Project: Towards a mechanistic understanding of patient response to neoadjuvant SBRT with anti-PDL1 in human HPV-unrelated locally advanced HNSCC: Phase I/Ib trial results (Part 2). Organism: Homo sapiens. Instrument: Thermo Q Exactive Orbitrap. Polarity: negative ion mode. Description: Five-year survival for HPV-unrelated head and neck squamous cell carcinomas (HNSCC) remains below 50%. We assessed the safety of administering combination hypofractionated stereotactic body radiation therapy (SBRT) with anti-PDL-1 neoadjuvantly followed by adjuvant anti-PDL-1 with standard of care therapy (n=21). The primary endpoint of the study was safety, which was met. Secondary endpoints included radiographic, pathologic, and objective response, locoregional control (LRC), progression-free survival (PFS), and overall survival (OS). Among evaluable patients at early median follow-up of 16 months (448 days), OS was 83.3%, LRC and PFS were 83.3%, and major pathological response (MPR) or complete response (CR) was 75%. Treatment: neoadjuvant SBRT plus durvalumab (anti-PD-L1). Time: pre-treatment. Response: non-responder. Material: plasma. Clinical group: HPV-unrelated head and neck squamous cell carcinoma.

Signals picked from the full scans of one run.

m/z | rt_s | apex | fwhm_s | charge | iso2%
144.065 | 282 | 5.9e3 | 10 | - | -
131.081 | 282 | 5.0e3 | 8 | - | -
162.055 | 282 | 5.0e3 | 11 | - | -
211.882 | 282 | 4.9e3 | 7 | - | -
99.055 | 282 | 4.0e3 | 3 | - | -
178.902 | 282 | 3.8e3 | 5 | - | -
142.061 | 283 | 4.5e3 | 5 | - | -
133.014 | 283 | 4.4e3 | 3 | - | -
83.049 | 284 | 4.1e3 | 11 | - | -
167.070 | 284 | 5.8e3 | 21 | - | -
161.912 | 284 | 5.4e3 | 13 | - | -
219.175 | 285 | 3.8e3 | 5 | - | -
131.035 | 285 | 1.6e4 | 5 | - | -
122.966 | 285 | 4.8e3 | 8 | - | -
183.066 | 286 | 4.6e3 | 5 | - | -
202.902 | 286 | 3.8e3 | 7 | - | -
126.934 | 287 | 4.6e3 | 10 | - | -
186.077 | 287 | 4.4e3 | 10 | - | -
201.077 | 287 | 4.2e3 | 5 | - | -
131.035 | 287 | 1.5e4 | 11 | - | -
156.954 | 287 | 5.5e3 | 5 | - | -
164.082 | 287 | 4.8e3 | 9 | - | -
98.974 | 287 | 4.8e3 | 6 | - | -
172.061 | 287 | 4.2e3 | 8 | - | -
201.904 | 287 | 3.8e3 | 4 | - | -
143.035 | 288 | 6.4e3 | 11 | - | -
165.077 | 288 | 5.4e3 | 11 | - | -
109.022 | 288 | 4.6e3 | 3 | - | -
197.117 | 288 | 4.5e3 | 12 | - | -
131.081 | 289 | 3.7e3 | 3 | - | -
184.072 | 290 | 4.1e3 | 6 | - | -
131.045 | 290 | 7.9e3 | 2 | - | -
150.001 | 290 | 5.0e3 | 16 | - | -
161.937 | 290 | 3.8e3 | 5 | - | -
112.022 | 291 | 4.9e3 | 5 | - | -
144.073 | 291 | 3.7e3 | 3 | - | -
129.988 | 291 | 5.3e3 | 12 | - | -
83.995 | 292 | 4.5e3 | 4 | - | -
131.045 | 292 | 1.2e4 | 2 | - | -
202.072 | 292 | 5.9e3 | 8 | - | -
118.941 | 292 | 5.6e3 | 17 | - | -
110.071 | 292 | 5.0e3 | 17 | - | -
195.051 | 292 | 4.9e3 | 6 | - | -
92.013 | 292 | 4.3e3 | 7 | - | -
92.963 | 292 | 4.3e3 | 11 | - | -
183.066 | 292 | 4.3e3 | 3 | - | -
150.961 | 293 | 3.7e3 | 3 | - | -
159.939 | 293 | 4.2e3 | 8 | - | -
120.895 | 294 | 4.5e3 | 7 | - | -
96.983 | 294 | 4.2e3 | 9 | - | -
143.035 | 294 | 6.9e3 | 6 | - | -
208.072 | 294 | 5.1e3 | 4 | - | -
152.885 | 294 | 4.6e3 | 7 | - | -
158.056 | 295 | 3.9e3 | 4 | - | -
329.030 | 298 | 4.3e3 | 4 | - | -
